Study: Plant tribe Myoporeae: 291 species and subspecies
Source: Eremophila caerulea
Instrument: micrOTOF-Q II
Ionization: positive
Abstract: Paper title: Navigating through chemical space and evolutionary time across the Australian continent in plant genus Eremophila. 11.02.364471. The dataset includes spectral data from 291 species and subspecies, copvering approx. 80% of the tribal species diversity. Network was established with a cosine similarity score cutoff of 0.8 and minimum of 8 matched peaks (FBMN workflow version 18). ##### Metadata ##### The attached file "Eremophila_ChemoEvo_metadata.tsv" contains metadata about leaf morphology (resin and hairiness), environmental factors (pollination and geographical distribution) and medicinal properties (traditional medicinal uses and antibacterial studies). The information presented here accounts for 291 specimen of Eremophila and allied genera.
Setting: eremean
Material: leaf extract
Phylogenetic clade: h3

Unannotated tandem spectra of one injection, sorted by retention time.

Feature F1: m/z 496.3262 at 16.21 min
86.097 94
104.107 999
125.003 50
147.047 79
184.073 903
185.078 131
478.327 81
479.332 56

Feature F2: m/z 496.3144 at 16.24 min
67.069 49
104.107 741
105.110 82
145.119 54
184.072 999
185.071 62
478.337 85
480.324 53

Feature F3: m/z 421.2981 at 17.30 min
69.034 722
71.084 229
73.030 73
81.039 97
81.070 172
83.050 325
83.087 78
85.028 245
85.099 247
87.043 77
95.084 203
99.045 170
103.040 82
109.103 106
111.043 316
123.115 93
129.055 999
130.059 67
147.065 423
165.074 285
239.236 168
385.288 132

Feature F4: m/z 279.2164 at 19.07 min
65.040 54
67.054 994
69.068 129
70.074 54
79.055 117
81.070 999
82.078 50
83.087 62
93.070 149
95.086 873
96.089 90
97.099 112
105.070 60
107.087 106
109.101 542
110.106 70
121.102 89
123.116 155
133.102 56
135.113 86
149.138 53

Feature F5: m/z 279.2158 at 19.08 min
67.054 933
68.057 53
69.072 97
79.055 86
81.069 940
82.072 94
83.082 63
91.054 51
93.070 137
95.085 999
96.088 73
107.088 90
109.100 620
112.095 48
121.101 56
123.115 241
125.105 38
131.085 87
135.116 56
137.128 67
173.160 48
201.148 47

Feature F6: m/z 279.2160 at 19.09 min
65.039 35
67.055 567
68.058 82
69.070 79
79.056 90
81.069 999
81.103 36
82.080 54
83.084 76
93.070 82
95.085 828
96.086 71
97.101 56
107.083 96
109.064 32
109.100 600
110.103 44
121.101 67
123.116 225
131.083 51
135.124 39
137.136 67

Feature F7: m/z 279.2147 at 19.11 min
67.053 934
68.057 43
69.069 102
79.054 131
81.070 868
82.073 45
83.048 40
83.084 100
93.067 151
95.085 999
96.089 43
107.085 66
109.101 472
110.109 55
119.084 59
121.103 52
123.117 244
131.085 42
135.113 76
137.130 97
145.099 42
147.117 32

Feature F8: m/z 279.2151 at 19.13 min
67.054 896
68.059 47
69.074 51
79.053 115
81.070 999
82.072 69
83.045 47
83.082 58
93.069 133
95.085 745
96.088 67
97.099 74
105.068 82
107.084 68
109.101 447
119.083 67
123.117 248
124.116 64
135.115 75
137.135 102
161.135 69
163.146 46

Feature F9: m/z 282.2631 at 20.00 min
67.054 177
69.070 846
71.086 279
79.055 134
81.070 305
83.085 999
85.102 175
86.060 181
93.067 164
95.086 449
97.065 250
97.102 580
100.075 294
107.086 166
111.082 190
111.116 273
114.090 216
121.099 141
125.098 127
128.107 278
135.116 268
149.137 142

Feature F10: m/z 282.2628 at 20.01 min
67.053 160
69.070 769
71.086 224
72.080 189
79.054 122
81.070 333
83.086 999
85.101 158
86.060 143
93.070 230
95.085 436
97.065 356
97.100 579
100.075 213
107.086 265
109.104 139
111.079 277
111.116 275
114.091 346
121.101 281
125.093 117
135.120 121

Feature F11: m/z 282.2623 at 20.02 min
67.054 172
69.070 999
71.087 307
79.054 206
81.070 229
83.048 117
83.085 854
85.101 208
86.059 267
93.070 260
95.086 328
97.064 198
97.101 659
100.076 263
107.084 156
109.100 162
111.079 202
111.118 222
114.093 217
121.102 197
125.095 107
135.114 228

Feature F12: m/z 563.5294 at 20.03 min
111.117 64
135.150 71
142.145 51
247.236 96
265.252 122
282.279 999
283.281 185
